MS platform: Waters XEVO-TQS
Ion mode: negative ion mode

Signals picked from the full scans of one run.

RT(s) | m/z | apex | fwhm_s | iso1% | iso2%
288 | 293.128 | 1.6e7 | 6 | - | -
288 | 292.936 | 1.3e7 | 6 | - | -
288 | 293.192 | 1.3e7 | 6 | - | -
288 | 293.000 | 1.3e7 | 6 | - | -
288 | 293.320 | 1.2e7 | 6 | - | -
288 | 293.256 | 1.1e7 | 6 | - | -
288 | 293.064 | 1.1e7 | 6 | - | -
347 | 295.113 | 1.4e7 | 8 | - | -
347 | 295.241 | 1.4e7 | 10 | - | -
347 | 295.369 | 1.4e7 | 10 | - | -
347 | 295.049 | 1.3e7 | 10 | - | -
347 | 295.177 | 1.3e7 | 12 | - | -
347 | 294.857 | 1.2e7 | 10 | - | -
347 | 294.792 | 1.2e7 | 10 | - | -
347 | 294.985 | 1.2e7 | 12 | - | -
347 | 294.921 | 1.1e7 | 10 | - | -
367 | 297.610 | 1.3e8 | 8 | - | -
367 | 297.674 | 1.2e8 | 8 | - | -
367 | 297.738 | 9.7e7 | 6 | - | -
367 | 298.058 | 8.9e7 | 6 | - | -
367 | 298.250 | 8.6e7 | 6 | - | -
367 | 297.930 | 8.3e7 | 6 | - | -
367 | 297.866 | 8.1e7 | 6 | - | -
367 | 298.122 | 7.9e7 | 8 | - | -
367 | 298.186 | 7.9e7 | 8 | - | -
367 | 298.314 | 7.6e7 | 8 | - | -
367 | 297.994 | 7.6e7 | 6 | - | -
367 | 297.802 | 7.2e7 | 8 | - | -
367 | 298.378 | 7.1e7 | 6 | - | -
367 | 298.442 | 6.4e7 | 8 | - | -
367 | 298.506 | 4.7e7 | 10 | - | -
367 | 298.570 | 3.6e7 | 6 | - | -
367 | 299.339 | 3.6e7 | 6 | - | -
367 | 299.211 | 3.5e7 | 6 | - | -
367 | 299.147 | 3.5e7 | 6 | - | -
367 | 299.019 | 3.2e7 | 6 | - | -
367 | 299.083 | 3.1e7 | 8 | - | -
367 | 298.890 | 3.1e7 | 6 | - | -
367 | 298.634 | 3.1e7 | 8 | - | -
367 | 298.954 | 3.0e7 | 8 | - | -
367 | 299.275 | 2.9e7 | 8 | - | -
367 | 298.698 | 2.9e7 | 6 | - | -
367 | 298.826 | 2.8e7 | 6 | - | -
367 | 298.762 | 2.6e7 | 8 | - | -
367 | 299.403 | 2.6e7 | 8 | - | -
367 | 299.467 | 2.5e7 | 12 | - | -
367 | 299.531 | 1.5e7 | 8 | - | -
367 | 233.130 | 1.4e7 | 12 | - | -
367 | 299.595 | 1.2e7 | 10 | - | -
369 | 296.713 | 1.3e8 | 8 | - | -
369 | 296.649 | 1.3e8 | 8 | - | -
369 | 296.777 | 1.3e8 | 8 | - | -
369 | 296.841 | 1.3e8 | 8 | - | -
369 | 296.906 | 1.3e8 | 10 | - | -
369 | 296.970 | 1.3e8 | 10 | - | -
369 | 297.034 | 1.3e8 | 12 | - | -
369 | 297.098 | 1.3e8 | 12 | - | -
369 | 297.162 | 1.3e8 | 12 | - | -
369 | 297.226 | 1.3e8 | 12 | - | -
369 | 297.290 | 1.3e8 | 10 | - | -
369 | 297.418 | 1.3e8 | 10 | - | -
369 | 297.482 | 1.3e8 | 8 | - | -
369 | 297.546 | 1.3e8 | 8 | - | -
369 | 297.354 | 1.3e8 | 10 | - | -
369 | 296.585 | 1.0e8 | 8 | - | -
369 | 296.521 | 2.8e7 | 10 | - | -
369 | 232.681 | 2.6e7 | 10 | - | -
369 | 233.002 | 2.6e7 | 10 | - | -
369 | 232.617 | 2.5e7 | 12 | - | -
369 | 232.745 | 2.4e7 | 10 | - | -
369 | 232.425 | 2.4e7 | 12 | - | -
369 | 234.859 | 2.4e7 | 10 | - | -
369 | 232.553 | 2.3e7 | 10 | - | -
369 | 234.923 | 2.3e7 | 10 | - | -
369 | 232.361 | 2.2e7 | 10 | - | -
369 | 234.731 | 2.2e7 | 10 | - | -
369 | 232.938 | 2.2e7 | 12 | - | -
369 | 232.489 | 2.2e7 | 10 | - | -
369 | 234.666 | 2.1e7 | 10 | - | -
369 | 234.602 | 2.0e7 | 12 | - | -
369 | 234.987 | 1.8e7 | 12 | - | -
369 | 234.538 | 1.8e7 | 12 | - | -
369 | 235.051 | 1.7e7 | 12 | - | -
369 | 234.410 | 1.6e7 | 10 | - | -
369 | 232.297 | 1.6e7 | 12 | - | -
369 | 230.696 | 1.5e7 | 10 | - | -
369 | 230.760 | 1.5e7 | 10 | - | -
369 | 230.953 | 1.4e7 | 10 | - | -
369 | 230.632 | 1.3e7 | 10 | - | -
369 | 230.824 | 1.3e7 | 10 | - | -
369 | 230.568 | 1.2e7 | 12 | - | -
369 | 236.651 | 1.1e7 | 12 | - | -
371 | 134.962 | 1.9e7 | 33 | - | -
371 | 132.785 | 1.5e7 | 33 | - | -
373 | 147.001 | 1.9e7 | 12 | - | -
373 | 146.809 | 1.8e7 | 12 | - | -
373 | 146.745 | 1.6e7 | 12 | - | -
373 | 175.434 | 1.4e7 | 14 | - | -
373 | 147.194 | 1.2e7 | 14 | - | -
373 | 323.222 | 1.1e7 | 16 | - | -
373 | 146.617 | 1.1e7 | 16 | - | -
375 | 174.986 | 8.8e7 | 14 | - | -
375 | 174.794 | 8.4e7 | 14 | - | -
375 | 174.730 | 8.2e7 | 14 | - | -
375 | 174.858 | 8.1e7 | 14 | - | -
375 | 174.922 | 8.1e7 | 16 | - | -
375 | 175.050 | 8.0e7 | 14 | - | -
375 | 174.666 | 7.7e7 | 14 | - | -
375 | 175.114 | 7.7e7 | 14 | - | -
375 | 175.178 | 7.3e7 | 14 | - | -
375 | 174.602 | 7.2e7 | 14 | - | -
375 | 174.538 | 6.3e7 | 14 | - | -
375 | 175.242 | 6.1e7 | 14 | - | -
375 | 174.474 | 5.0e7 | 14 | - | -
375 | 175.306 | 4.6e7 | 14 | - | -
375 | 174.409 | 3.3e7 | 14 | - | -
375 | 175.370 | 3.2e7 | 12 | - | -
375 | 304.909 | 3.1e7 | 10 | - | -
375 | 304.973 | 2.8e7 | 10 | - | -
375 | 304.589 | 2.6e7 | 10 | - | -
375 | 304.717 | 2.5e7 | 10 | - | -
375 | 304.781 | 2.4e7 | 10 | - | -
375 | 305.037 | 2.4e7 | 10 | - | -
375 | 304.653 | 2.3e7 | 10 | - | -
375 | 304.845 | 2.3e7 | 10 | - | -
375 | 305.101 | 2.3e7 | 10 | - | -
375 | 305.165 | 2.0e7 | 10 | - | -
375 | 304.525 | 1.9e7 | 10 | - | -
375 | 305.229 | 1.8e7 | 10 | - | -
375 | 146.873 | 1.7e7 | 12 | - | -
375 | 305.294 | 1.7e7 | 10 | - | -
375 | 304.461 | 1.6e7 | 10 | - | -
375 | 146.937 | 1.6e7 | 14 | - | -
375 | 304.397 | 1.5e7 | 10 | - | -
375 | 146.681 | 1.4e7 | 12 | - | -
375 | 147.130 | 1.4e7 | 12 | - | -
375 | 147.065 | 1.3e7 | 12 | - | -
375 | 147.258 | 1.2e7 | 10 | - | -
379 | 323.158 | 1.1e7 | 22 | - | -
381 | 311.376 | 1.3e8 | 16 | - | -
381 | 311.312 | 1.3e8 | 16 | - | -
381 | 311.248 | 1.3e8 | 16 | - | -
381 | 311.184 | 1.3e8 | 16 | - | -
381 | 311.825 | 1.3e8 | 10 | - | -
381 | 311.056 | 1.3e8 | 16 | - | -
381 | 310.992 | 1.3e8 | 16 | - | -
381 | 310.928 | 1.3e8 | 16 | - | -
381 | 310.864 | 1.3e8 | 16 | - | -
381 | 311.120 | 1.3e8 | 16 | - | -
381 | 312.401 | 1.3e8 | 10 | - | -
381 | 311.953 | 1.3e8 | 10 | - | -
381 | 311.889 | 1.3e8 | 10 | - | -
381 | 312.465 | 1.3e8 | 10 | - | -
381 | 312.529 | 1.0e8 | 10 | - | -
381 | 310.544 | 9.8e7 | 8 | - | -
381 | 312.593 | 8.5e7 | 10 | - | -
381 | 313.233 | 6.9e7 | 10 | - | -
381 | 312.657 | 6.9e7 | 10 | - | -
381 | 313.169 | 6.5e7 | 10 | - | -
381 | 312.721 | 6.5e7 | 10 | - | -
381 | 313.105 | 6.4e7 | 10 | - | -
381 | 312.977 | 6.2e7 | 10 | - | -
381 | 313.297 | 6.2e7 | 10 | - | -
381 | 312.913 | 6.1e7 | 10 | - | -
381 | 313.041 | 6.0e7 | 10 | - | -
381 | 312.785 | 5.4e7 | 10 | - | -
381 | 313.425 | 5.4e7 | 10 | - | -
381 | 313.361 | 5.2e7 | 10 | - | -
381 | 312.849 | 4.9e7 | 12 | - | -
381 | 313.489 | 4.8e7 | 10 | - | -
381 | 440.968 | 3.6e7 | 10 | - | -
381 | 441.160 | 3.2e7 | 10 | - | -
381 | 313.553 | 3.1e7 | 10 | - | -
381 | 441.096 | 3.1e7 | 10 | - | -
381 | 440.904 | 3.0e7 | 10 | - | -
381 | 440.840 | 3.0e7 | 10 | - | -
381 | 441.032 | 2.9e7 | 10 | - | -
381 | 440.776 | 2.8e7 | 10 | - | -
381 | 441.288 | 2.8e7 | 10 | - | -
381 | 441.224 | 2.6e7 | 10 | - | -
381 | 440.648 | 2.4e7 | 10 | - | -
381 | 440.711 | 2.3e7 | 10 | - | -
381 | 409.147 | 2.3e7 | 6 | - | -
381 | 409.019 | 2.3e7 | 6 | - | -
381 | 441.480 | 2.3e7 | 8 | - | -
381 | 411.004 | 2.2e7 | 6 | - | -
381 | 408.891 | 2.2e7 | 6 | - | -
381 | 408.827 | 2.2e7 | 6 | - | -
381 | 441.352 | 2.2e7 | 10 | - | -
381 | 441.416 | 2.2e7 | 10 | - | -
381 | 313.617 | 2.1e7 | 10 | - | -
381 | 408.763 | 2.0e7 | 6 | - | -
381 | 440.583 | 1.9e7 | 8 | - | -
381 | 310.480 | 1.8e7 | 10 | - | -
381 | 313.681 | 1.7e7 | 10 | - | -
381 | 441.544 | 1.5e7 | 10 | - | -
381 | 441.608 | 1.3e7 | 8 | - | -
381 | 313.745 | 1.3e7 | 8 | - | -
381 | 440.519 | 1.1e7 | 10 | - | -
383 | 311.697 | 1.3e8 | 12 | - | -
